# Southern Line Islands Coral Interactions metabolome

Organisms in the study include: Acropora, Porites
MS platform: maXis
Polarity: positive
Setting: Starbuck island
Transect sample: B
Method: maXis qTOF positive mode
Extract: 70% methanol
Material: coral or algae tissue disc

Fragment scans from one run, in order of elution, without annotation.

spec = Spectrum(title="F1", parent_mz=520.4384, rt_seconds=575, peaks=[(149.102,9),(191.118,35),(192.133,10),(208.145,10),(232.147,15),(233.169,11),(250.161,100),(251.165,15),(278.152,26),(279.156,13),(296.168,20),(408.303,20),(409.303,14),(517.446,11),(517.501,28),(518.415,16),(518.524,13),(520.445,27)])

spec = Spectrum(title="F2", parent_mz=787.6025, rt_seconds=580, peaks=[(135.100,12),(210.137,15),(251.191,13),(305.236,13),(321.181,14),(333.106,18),(361.240,11),(363.282,12),(379.224,12),(439.531,11),(466.569,55),(705.609,17),(727.581,16),(728.586,18),(729.598,16),(785.581,15),(785.648,15),(787.604,100)])

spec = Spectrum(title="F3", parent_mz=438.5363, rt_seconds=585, peaks=[(105.078,8),(113.008,16),(121.108,12),(123.050,10),(123.121,9),(135.137,8),(169.036,9),(171.019,10),(211.122,13),(287.333,10),(293.162,8),(295.200,8),(307.183,8),(349.176,9),(357.177,11),(436.266,10),(436.336,9),(438.536,100)])

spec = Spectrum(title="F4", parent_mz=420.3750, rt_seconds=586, peaks=[(121.062,59),(122.067,83),(125.072,65),(133.000,57),(134.975,62),(149.036,95),(169.029,56),(171.078,100),(193.106,83),(199.108,57),(205.101,63),(207.141,53),(249.141,59),(268.058,56),(293.161,60),(331.285,56),(349.325,59),(359.207,58)])

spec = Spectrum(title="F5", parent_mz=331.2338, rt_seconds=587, peaks=[(108.096,19),(109.067,21),(111.013,20),(121.102,19),(121.117,27),(128.037,15),(135.125,21),(147.057,19),(173.072,17),(195.154,22),(219.053,19),(224.162,21),(251.118,17),(267.166,20),(273.156,19),(295.081,26),(315.216,17),(331.233,100)])

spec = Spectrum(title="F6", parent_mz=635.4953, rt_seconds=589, peaks=[(123.096,9),(158.975,12),(174.951,9),(226.967,37),(227.970,10),(235.152,9),(261.123,9),(362.954,23),(397.287,10),(439.981,9),(465.410,9),(466.567,15),(519.439,9),(587.429,11),(632.492,18),(633.487,49),(633.598,9),(635.494,100)])

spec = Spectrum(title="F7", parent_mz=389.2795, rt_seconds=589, peaks=[(107.092,14),(115.087,14),(133.000,15),(149.026,13),(150.096,12),(162.155,12),(169.096,13),(231.153,15),(252.252,14),(265.169,15),(268.185,14),(279.146,13),(295.214,15),(331.171,12),(333.201,13),(371.254,13),(387.246,18),(389.278,100)])

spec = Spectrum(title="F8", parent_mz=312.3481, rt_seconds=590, peaks=[(98.115,16),(109.108,18),(121.071,15),(123.088,25),(124.130,22),(130.167,19),(147.131,25),(149.111,17),(170.084,15),(191.212,17),(219.180,19),(255.181,15),(265.182,17),(268.279,15),(272.325,19),(285.171,17),(294.325,16),(312.350,100)])

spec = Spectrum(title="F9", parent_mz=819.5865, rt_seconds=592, peaks=[(151.167,15),(204.199,15),(226.963,15),(259.120,14),(298.995,14),(322.159,16),(466.571,87),(468.574,16),(476.295,18),(510.608,16),(519.399,21),(521.328,17),(687.534,18),(775.670,15),(816.616,20),(817.635,17),(817.729,17),(819.582,100)])

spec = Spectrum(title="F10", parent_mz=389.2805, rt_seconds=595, peaks=[(107.097,11),(123.052,13),(123.134,12),(125.105,12),(149.038,10),(151.086,10),(165.098,12),(179.005,10),(207.110,11),(263.186,11),(274.174,12),(305.264,11),(325.214,10),(331.222,10),(337.401,13),(349.340,16),(387.268,22),(389.280,100)])

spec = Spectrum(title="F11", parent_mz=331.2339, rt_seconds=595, peaks=[(113.067,22),(123.893,18),(135.130,21),(151.086,13),(180.198,33),(205.096,22),(214.132,19),(215.135,14),(229.115,27),(250.110,13),(253.784,15),(255.172,17),(255.239,6),(255.296,4),(274.141,14),(329.091,23),(329.216,48),(331.234,100)])

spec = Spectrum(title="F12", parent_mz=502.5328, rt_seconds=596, peaks=[(109.109,45),(123.096,62),(181.113,49),(201.169,54),(241.123,51),(247.174,48),(247.222,47),(258.237,50),(319.322,46),(345.193,50),(360.208,47),(387.348,46),(415.426,49),(443.387,73),(467.347,48),(483.195,50),(500.565,49),(502.528,100)])

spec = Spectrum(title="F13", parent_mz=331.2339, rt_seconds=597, peaks=[(149.114,26),(184.131,19),(186.137,23),(187.010,22),(193.168,26),(201.028,19),(208.108,17),(229.124,21),(250.198,24),(259.168,30),(271.163,20),(273.222,25),(274.164,19),(287.198,24),(299.170,16),(306.336,22),(329.220,21),(331.235,100)])

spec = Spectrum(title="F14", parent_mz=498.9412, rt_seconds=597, peaks=[(123.050,13),(158.978,21),(181.061,32),(217.125,13),(219.802,17),(226.968,100),(227.964,25),(285.208,14),(295.214,14),(299.212,13),(320.144,13),(337.375,14),(434.392,14),(457.410,14),(495.603,20),(496.356,31),(496.867,18),(497.407,31)])

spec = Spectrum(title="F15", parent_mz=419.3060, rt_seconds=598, peaks=[(116.058,19),(123.048,34),(125.114,18),(149.037,27),(163.081,20),(171.134,20),(205.133,18),(220.127,18),(251.163,18),(303.226,20),(344.180,18),(345.219,20),(399.229,19),(400.300,19),(417.263,26),(417.317,45),(417.372,26),(419.308,100)])

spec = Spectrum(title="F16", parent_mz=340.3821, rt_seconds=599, peaks=[(100.089,11),(102.097,12),(109.104,10),(114.100,10),(116.116,9),(117.122,12),(121.110,10),(130.128,10),(133.023,10),(164.970,10),(181.169,9),(187.209,9),(200.216,9),(200.242,14),(214.230,10),(284.333,15),(338.371,13),(340.381,100)])

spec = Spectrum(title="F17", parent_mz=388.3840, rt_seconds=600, peaks=[(122.105,63),(123.050,85),(150.107,100),(161.111,66),(191.082,71),(235.107,64),(277.151,75),(278.160,81),(303.174,68),(313.227,66),(327.209,69),(329.195,78),(332.251,68),(333.298,64),(333.333,64),(341.214,68),(371.331,75),(386.311,69)])

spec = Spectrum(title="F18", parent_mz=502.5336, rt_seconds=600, peaks=[(139.043,63),(158.978,63),(162.142,63),(174.168,64),(237.127,65),(245.136,63),(265.124,63),(280.285,63),(306.228,71),(315.185,65),(333.053,78),(333.293,72),(415.377,82),(429.292,63),(443.286,68),(448.278,94),(455.106,64),(500.543,100)])

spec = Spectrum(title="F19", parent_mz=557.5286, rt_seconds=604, peaks=[(158.980,8),(179.091,10),(216.941,13),(226.970,13),(285.891,8),(334.290,10),(385.286,8),(447.289,11),(471.446,10),(487.358,8),(487.426,8),(554.418,14),(554.503,9),(554.916,16),(555.022,9),(555.410,11),(555.488,10),(557.534,100)])

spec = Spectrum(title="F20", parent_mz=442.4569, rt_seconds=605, peaks=[(97.075,34),(116.079,100),(123.054,33),(125.107,33),(182.982,32),(238.165,39),(249.166,38),(252.290,93),(258.303,34),(270.292,70),(301.025,36),(312.308,53),(330.326,50),(353.214,45),(359.875,32),(375.357,60),(381.249,34),(439.388,39)])

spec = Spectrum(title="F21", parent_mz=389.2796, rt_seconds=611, peaks=[(109.115,41),(111.013,30),(139.105,41),(165.034,37),(173.022,33),(279.131,36),(287.178,41),(301.213,33),(319.238,41),(327.236,32),(328.216,31),(329.245,33),(333.310,34),(338.146,35),(343.721,45),(371.398,33),(387.267,100),(387.306,52)])

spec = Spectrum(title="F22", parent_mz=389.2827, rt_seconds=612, peaks=[(113.061,9),(173.114,9),(176.160,9),(191.136,9),(199.070,8),(207.114,10),(215.166,10),(219.153,10),(261.173,15),(277.203,9),(305.798,9),(332.163,9),(347.337,9),(363.930,9),(370.219,10),(373.243,9),(387.264,10),(389.288,100)])

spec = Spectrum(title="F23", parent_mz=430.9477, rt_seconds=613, peaks=[(90.984,25),(158.979,100),(159.984,24),(167.091,22),(193.093,26),(229.109,24),(260.090,22),(293.167,22),(331.256,24),(359.288,36),(361.307,29),(365.249,22),(371.330,41),(373.285,28),(387.289,22),(413.298,25),(415.333,23),(429.301,46)])

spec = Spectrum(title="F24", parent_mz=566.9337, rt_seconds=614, peaks=[(109.112,13),(123.104,13),(143.096,11),(158.979,17),(167.165,11),(208.160,11),(226.976,100),(253.088,11),(282.344,17),(324.352,13),(327.125,11),(331.242,11),(501.517,12),(505.414,12),(563.448,13),(563.911,12),(564.441,24),(565.427,19)])

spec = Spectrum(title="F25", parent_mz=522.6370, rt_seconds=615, peaks=[(151.161,42),(226.278,34),(282.348,38),(284.327,37),(291.239,41),(317.124,37),(319.243,49),(339.210,34),(381.445,34),(389.275,38),(457.336,40),(480.566,54),(505.562,100),(506.559,95),(519.367,66),(519.454,70),(519.629,49),(520.641,80)])

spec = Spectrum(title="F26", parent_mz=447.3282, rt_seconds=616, peaks=[(83.879,53),(109.137,47),(123.098,44),(133.119,48),(149.153,54),(153.070,46),(237.121,50),(280.331,47),(341.295,46),(373.255,46),(386.241,50),(387.447,47),(429.338,44),(445.292,99),(445.328,61),(445.367,71),(445.384,54),(445.397,100)])

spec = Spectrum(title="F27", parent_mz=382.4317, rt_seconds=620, peaks=[(108.952,21),(149.140,24),(156.086,24),(158.134,22),(158.170,100),(159.175,26),(172.192,25),(246.172,25),(253.132,26),(260.725,24),(282.339,23),(300.243,22),(303.140,30),(309.162,21),(311.241,25),(344.234,25),(349.204,25),(357.273,24)])

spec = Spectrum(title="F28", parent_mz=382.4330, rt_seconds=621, peaks=[(116.065,9),(123.062,8),(157.868,8),(158.168,100),(159.173,13),(160.100,8),(160.178,8),(180.119,8),(186.198,9),(198.229,8),(208.771,7),(251.156,7),(287.278,7),(293.153,7),(301.054,8),(315.246,8),(317.246,7),(321.304,8)])

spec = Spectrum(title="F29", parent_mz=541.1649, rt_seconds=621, peaks=[(147.077,18),(185.133,16),(239.112,21),(273.170,16),(282.339,35),(284.080,20),(347.016,22),(431.351,19),(467.326,18),(492.595,32),(502.547,40),(505.197,17),(521.662,16),(538.343,17),(538.417,16),(538.648,100),(539.467,19),(539.659,37)])

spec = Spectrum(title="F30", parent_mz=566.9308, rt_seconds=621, peaks=[(158.976,28),(168.126,11),(185.147,10),(226.974,100),(227.985,15),(256.298,10),(282.336,16),(429.291,14),(481.325,10),(510.598,13),(520.626,11),(522.769,10),(529.503,11),(548.612,13),(563.437,11),(564.453,23),(565.413,15),(565.430,16)])

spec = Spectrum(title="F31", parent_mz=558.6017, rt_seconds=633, peaks=[(99.049,40),(123.054,40),(167.046,100),(226.967,47),(337.193,50),(363.260,52),(406.224,47),(433.220,41),(449.315,43),(450.334,51),(499.485,43),(526.875,41),(527.254,43),(555.366,43),(555.473,46),(555.517,76),(556.515,95),(556.760,49)])

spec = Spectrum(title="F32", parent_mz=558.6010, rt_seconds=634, peaks=[(107.978,33),(123.047,32),(125.107,31),(139.126,31),(167.121,35),(185.063,35),(226.969,35),(279.219,30),(359.245,34),(449.330,100),(461.430,34),(471.468,34),(493.430,38),(501.503,37),(555.540,43),(555.593,31),(556.459,30),(556.527,53)])

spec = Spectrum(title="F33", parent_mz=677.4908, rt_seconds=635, peaks=[(180.200,9),(189.177,10),(206.185,9),(222.145,9),(226.976,12),(271.002,10),(289.242,10),(294.205,9),(343.195,9),(351.252,10),(443.454,9),(470.422,10),(471.467,9),(563.302,9),(607.436,14),(674.534,12),(675.674,15),(677.498,100)])

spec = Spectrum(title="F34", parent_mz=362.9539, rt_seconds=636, peaks=[(90.981,19),(153.069,23),(158.977,59),(209.157,19),(249.204,23),(276.227,19),(279.192,20),(279.858,19),(296.220,19),(326.324,26),(343.368,20),(348.376,21),(360.285,19),(361.203,27),(361.250,99),(361.302,100),(361.368,19),(361.399,23)])

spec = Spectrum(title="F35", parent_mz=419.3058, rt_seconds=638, peaks=[(123.051,14),(148.006,15),(150.965,14),(151.159,24),(164.106,13),(173.094,15),(204.115,13),(247.105,13),(265.168,17),(277.229,13),(283.207,14),(331.246,14),(351.194,14),(366.193,13),(384.376,16),(417.281,23),(417.331,18),(419.307,100)])

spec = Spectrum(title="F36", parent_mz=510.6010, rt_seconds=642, peaks=[(172.126,8),(226.250,6),(254.299,10),(256.283,9),(258.299,9),(279.171,6),(282.334,13),(283.340,9),(284.313,8),(286.338,9),(287.334,7),(492.581,7),(493.330,11),(493.583,8),(507.378,12),(508.384,17),(508.619,55),(510.600,100)])

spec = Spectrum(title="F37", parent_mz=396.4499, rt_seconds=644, peaks=[(95.091,28),(107.101,27),(107.977,21),(114.103,21),(115.100,23),(121.076,21),(125.106,25),(141.154,22),(144.152,24),(158.162,28),(172.185,64),(173.187,25),(178.184,22),(217.108,32),(243.084,22),(267.141,23),(292.226,22),(396.447,100)])

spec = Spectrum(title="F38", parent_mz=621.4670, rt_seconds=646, peaks=[(139.165,16),(158.981,16),(216.932,42),(226.972,35),(238.129,14),(281.156,15),(423.260,14),(475.356,16),(492.591,15),(493.059,14),(520.623,28),(552.409,16),(600.440,15),(618.446,15),(618.579,16),(619.457,42),(619.475,34),(621.466,100)])

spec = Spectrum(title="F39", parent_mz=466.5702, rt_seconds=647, peaks=[(123.050,4),(124.130,6),(158.972,5),(162.946,5),(235.097,4),(236.219,4),(251.144,9),(293.155,5),(303.285,5),(384.435,5),(407.319,4),(411.302,4),(445.379,5),(463.333,11),(463.424,5),(464.295,10),(464.342,23),(466.568,100)])

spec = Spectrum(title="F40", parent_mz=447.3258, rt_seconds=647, peaks=[(123.057,12),(163.084,13),(165.105,12),(178.994,16),(190.068,14),(245.084,13),(259.048,27),(267.130,15),(304.214,13),(317.188,17),(335.179,13),(361.240,12),(387.278,13),(445.289,18),(445.306,26),(445.316,28),(445.388,26),(447.326,100)])

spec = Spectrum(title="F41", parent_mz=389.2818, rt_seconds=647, peaks=[(107.985,8),(134.109,8),(148.092,10),(153.102,8),(166.099,8),(177.143,8),(206.981,8),(223.111,8),(246.203,9),(255.137,8),(261.136,11),(303.264,8),(304.180,8),(319.214,9),(373.278,9),(382.004,12),(387.269,14),(389.281,100)])

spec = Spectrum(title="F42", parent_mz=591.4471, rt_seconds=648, peaks=[(137.138,36),(193.101,18),(205.078,17),(207.107,19),(226.962,25),(266.192,23),(282.338,20),(373.240,16),(433.409,16),(525.349,21),(529.452,22),(588.516,22),(589.410,20),(589.479,100),(589.547,18),(589.561,23),(589.925,16),(591.449,55)])

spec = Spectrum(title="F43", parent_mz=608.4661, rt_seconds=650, peaks=[(137.110,8),(153.072,9),(282.337,24),(284.317,12),(284.342,12),(309.198,8),(357.251,8),(405.344,11),(415.356,10),(475.450,11),(520.617,9),(533.559,8),(539.659,10),(547.375,9),(605.440,26),(605.475,10),(605.932,14),(608.466,100)])

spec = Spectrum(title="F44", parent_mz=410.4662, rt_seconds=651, peaks=[(101.064,14),(105.108,15),(156.143,34),(157.939,16),(158.165,38),(159.168,30),(160.170,15),(161.152,15),(186.201,15),(193.095,15),(195.111,14),(284.310,19),(286.338,14),(343.256,17),(367.225,15),(390.428,16),(408.431,15),(410.468,100)])

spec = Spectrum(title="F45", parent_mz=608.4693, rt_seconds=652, peaks=[(200.154,18),(245.962,20),(282.338,25),(311.164,17),(315.201,18),(323.177,18),(353.289,25),(355.245,18),(389.300,17),(406.270,18),(520.624,47),(521.610,21),(605.450,18),(605.583,36),(606.416,17),(606.448,17),(606.753,17),(608.464,100)])

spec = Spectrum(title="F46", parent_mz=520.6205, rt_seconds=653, peaks=[(172.182,13),(183.121,13),(221.096,11),(235.145,14),(269.150,11),(281.154,23),(294.163,12),(359.236,12),(432.769,12),(443.376,12),(451.280,13),(459.424,12),(502.528,12),(517.499,19),(518.440,20),(518.480,18),(518.605,17),(520.617,100)])

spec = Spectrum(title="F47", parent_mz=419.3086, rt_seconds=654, peaks=[(93.078,10),(127.062,9),(179.087,9),(237.133,10),(238.145,9),(247.152,9),(293.148,13),(305.234,11),(331.288,9),(334.204,10),(349.297,10),(357.340,11),(360.274,12),(373.425,11),(402.340,10),(417.273,22),(417.331,19),(419.304,100)])

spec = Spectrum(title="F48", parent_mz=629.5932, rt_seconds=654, peaks=[(193.095,11),(226.967,16),(237.136,13),(237.157,11),(286.347,14),(347.309,12),(371.282,32),(379.202,12),(541.575,23),(569.511,13),(571.554,14),(626.448,18),(626.551,15),(627.355,17),(627.451,15),(627.492,17),(627.570,52),(629.587,100)])

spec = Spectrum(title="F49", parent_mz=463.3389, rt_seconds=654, peaks=[(63.090,26),(101.965,17),(109.104,19),(122.108,19),(123.085,17),(177.129,17),(207.106,19),(333.240,18),(373.370,17),(377.216,28),(389.314,19),(460.469,19),(461.265,24),(461.312,42),(461.352,75),(461.405,23),(461.469,23),(463.337,100)])

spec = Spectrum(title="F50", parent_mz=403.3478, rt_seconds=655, peaks=[(197.081,56),(205.096,54),(233.089,46),(237.136,62),(260.126,50),(265.206,53),(283.287,50),(287.159,48),(316.251,51),(331.235,77),(347.199,49),(349.181,52),(351.170,47),(357.280,48),(373.260,48),(401.307,47),(401.333,62),(403.346,100)])

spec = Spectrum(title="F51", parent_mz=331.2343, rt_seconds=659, peaks=[(97.070,21),(122.103,16),(127.039,18),(177.142,23),(199.002,15),(199.129,18),(212.151,21),(213.059,22),(216.144,16),(218.124,26),(231.090,17),(245.072,17),(263.180,15),(273.196,16),(314.186,16),(329.192,15),(329.225,15),(331.231,100)])

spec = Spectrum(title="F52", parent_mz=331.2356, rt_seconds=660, peaks=[(91.074,96),(121.982,56),(122.037,78),(144.107,60),(163.079,69),(173.085,76),(176.157,65),(193.119,64),(195.113,80),(225.105,47),(259.050,55),(273.186,100),(275.177,76),(277.158,100),(282.823,71),(315.181,71),(315.216,62),(329.239,69)])

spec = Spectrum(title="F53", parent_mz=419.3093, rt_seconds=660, peaks=[(59.981,49),(142.068,41),(205.136,41),(216.947,49),(235.189,42),(271.170,42),(281.159,57),(321.149,48),(357.244,44),(361.257,81),(371.238,49),(373.320,44),(379.250,50),(416.303,46),(417.273,57),(417.307,100),(417.401,100),(417.501,43)])

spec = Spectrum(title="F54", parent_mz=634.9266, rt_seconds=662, peaks=[(111.085,7),(133.095,7),(158.971,14),(226.965,100),(227.968,10),(276.191,8),(279.209,7),(331.217,7),(362.959,13),(363.311,7),(403.239,7),(534.450,8),(572.500,7),(599.427,8),(631.474,11),(631.585,10),(632.170,9),(632.622,7)])

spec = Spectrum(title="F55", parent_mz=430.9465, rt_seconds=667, peaks=[(78.953,16),(113.057,15),(155.076,14),(158.973,100),(163.132,15),(216.078,15),(219.123,14),(249.184,16),(305.150,15),(311.304,22),(331.165,15),(332.082,16),(345.313,15),(363.203,21),(368.044,15),(372.280,26),(428.275,16),(429.276,18)])

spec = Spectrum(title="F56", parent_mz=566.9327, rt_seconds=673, peaks=[(111.127,9),(152.153,9),(158.972,33),(195.112,9),(226.966,100),(230.929,9),(253.153,9),(257.271,8),(282.334,9),(284.313,16),(338.377,12),(464.545,9),(465.558,12),(519.286,8),(548.604,10),(563.414,15),(564.408,21),(565.407,17)])

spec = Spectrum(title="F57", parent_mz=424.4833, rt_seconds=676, peaks=[(121.068,10),(150.079,10),(175.116,13),(178.105,10),(186.193,10),(187.118,9),(200.213,46),(228.244,15),(251.133,9),(256.289,24),(259.167,9),(272.037,11),(296.342,14),(337.183,9),(357.254,11),(422.276,9),(422.470,14),(424.480,100)])

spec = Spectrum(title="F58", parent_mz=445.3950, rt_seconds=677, peaks=[(106.957,48),(107.974,36),(173.040,39),(186.124,36),(188.997,40),(203.119,37),(216.143,35),(231.107,37),(305.159,42),(327.237,41),(347.314,36),(368.352,39),(388.225,38),(389.275,44),(443.244,38),(443.341,79),(443.388,63),(445.390,100)])

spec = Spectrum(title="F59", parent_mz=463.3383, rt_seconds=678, peaks=[(88.919,13),(156.083,13),(165.100,13),(235.146,13),(243.105,13),(248.184,14),(251.187,13),(293.160,13),(303.215,16),(321.214,15),(365.260,14),(374.378,20),(399.367,22),(461.254,15),(461.314,42),(461.356,48),(461.394,23),(463.334,100)])

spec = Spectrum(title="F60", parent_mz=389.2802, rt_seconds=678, peaks=[(59.088,9),(134.035,8),(153.065,10),(179.011,11),(189.000,8),(191.077,8),(193.102,8),(211.117,8),(237.892,10),(271.134,8),(274.270,9),(277.162,8),(289.236,9),(302.239,10),(329.200,9),(346.241,10),(347.204,9),(389.282,100)])

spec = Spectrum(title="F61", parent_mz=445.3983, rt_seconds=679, peaks=[(125.126,17),(249.117,17),(313.181,15),(327.203,14),(328.211,16),(331.255,14),(339.221,15),(344.258,14),(345.722,16),(347.264,15),(347.316,15),(377.289,18),(385.385,16),(399.262,21),(401.301,15),(431.357,16),(443.376,30),(445.393,100)])

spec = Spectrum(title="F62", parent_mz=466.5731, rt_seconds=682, peaks=[(97.076,27),(121.074,27),(123.049,26),(158.174,26),(158.973,34),(165.071,28),(177.103,27),(178.108,27),(218.273,27),(225.160,26),(251.190,28),(337.137,30),(361.270,29),(400.308,27),(403.336,26),(421.247,26),(463.347,49),(464.335,100)])

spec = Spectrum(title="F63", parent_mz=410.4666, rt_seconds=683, peaks=[(106.141,12),(125.103,12),(158.047,13),(158.167,42),(159.168,12),(172.183,20),(175.122,14),(181.094,12),(186.203,25),(187.160,13),(187.200,21),(206.947,14),(207.179,13),(211.227,13),(215.077,13),(225.122,13),(254.168,13),(410.467,100)])

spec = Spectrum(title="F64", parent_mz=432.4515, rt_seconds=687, peaks=[(158.979,100),(193.098,28),(226.975,46),(233.100,25),(247.110,28),(277.172,25),(293.112,34),(307.185,27),(315.242,28),(335.256,25),(364.385,28),(375.207,35),(378.261,36),(389.284,27),(429.377,28),(430.316,33),(430.370,49),(432.451,49)])

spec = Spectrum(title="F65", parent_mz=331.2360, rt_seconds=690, peaks=[(111.094,48),(113.029,52),(123.098,46),(134.116,49),(169.107,46),(184.131,51),(190.149,56),(203.109,49),(205.122,64),(231.112,48),(233.232,52),(237.155,46),(240.224,46),(245.219,47),(265.113,60),(273.149,100),(329.206,53),(329.251,49)])

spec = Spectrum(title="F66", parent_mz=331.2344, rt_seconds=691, peaks=[(95.061,82),(121.099,68),(128.970,100),(160.121,87),(189.891,66),(193.097,93),(209.790,36),(211.176,68),(212.039,46),(214.148,64),(251.180,80),(273.179,59),(275.159,71),(275.866,23),(312.251,64),(317.170,59)])

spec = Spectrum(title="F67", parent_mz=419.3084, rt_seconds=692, peaks=[(143.185,34),(165.101,38),(171.153,36),(194.114,36),(239.850,34),(258.991,34),(263.191,37),(267.169,35),(277.170,38),(280.171,34),(285.097,34),(317.181,39),(359.227,46),(361.263,35),(401.266,34),(416.472,43),(417.299,100),(417.342,62)])

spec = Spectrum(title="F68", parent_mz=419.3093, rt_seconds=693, peaks=[(107.065,54),(122.115,56),(153.151,66),(189.194,61),(195.093,56),(217.106,67),(219.086,66),(235.165,94),(257.180,55),(258.215,59),(261.142,63),(300.127,61),(324.345,60),(356.251,62),(375.380,59),(417.268,56),(417.310,93),(417.383,100)])

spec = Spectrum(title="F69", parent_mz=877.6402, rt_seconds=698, peaks=[(212.134,10),(212.169,7),(214.172,10),(214.270,9),(215.107,10),(215.144,100),(216.152,10),(216.162,10),(216.196,7),(216.948,8),(217.124,48),(218.140,14),(218.227,17),(219.240,7),(233.198,8),(362.959,10),(587.289,7),(685.490,9)])

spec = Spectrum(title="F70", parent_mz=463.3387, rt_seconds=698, peaks=[(123.063,12),(193.105,15),(213.056,12),(263.184,12),(279.185,21),(280.986,12),(296.191,12),(373.301,15),(389.282,13),(390.294,17),(393.241,12),(403.351,18),(404.311,12),(407.173,13),(443.394,13),(461.323,31),(461.373,18),(463.343,100)])

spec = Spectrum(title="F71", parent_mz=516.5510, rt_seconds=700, peaks=[(105.003,32),(107.971,36),(123.080,51),(151.124,37),(158.986,34),(321.273,33),(343.249,35),(347.181,33),(359.161,35),(385.247,34),(449.292,58),(455.343,42),(457.299,36),(457.365,58),(482.193,39),(514.469,35),(514.513,41),(516.554,100)])

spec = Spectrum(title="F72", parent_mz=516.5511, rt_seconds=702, peaks=[(106.958,84),(149.107,33),(181.094,34),(255.091,31),(270.997,34),(291.265,32),(305.118,35),(317.239,33),(429.391,50),(451.280,51),(459.289,35),(459.456,38),(485.234,37),(491.449,32),(513.469,42),(514.407,38),(514.570,70),(516.552,100)])

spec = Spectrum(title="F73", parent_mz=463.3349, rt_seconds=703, peaks=[(135.017,14),(181.178,13),(189.020,13),(207.191,14),(223.076,13),(235.149,20),(249.149,17),(261.125,16),(281.113,15),(308.169,13),(337.193,21),(377.193,13),(417.223,13),(419.242,14),(461.266,20),(461.334,20),(461.406,25),(463.336,100)])

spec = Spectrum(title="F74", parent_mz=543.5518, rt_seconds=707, peaks=[(153.060,22),(165.139,25),(275.180,21),(295.119,24),(311.177,20),(320.195,26),(331.291,22),(336.227,20),(349.099,22),(425.298,21),(441.332,34),(455.455,21),(485.446,25),(487.265,24),(540.381,31),(541.503,26),(541.534,46),(543.547,100)])
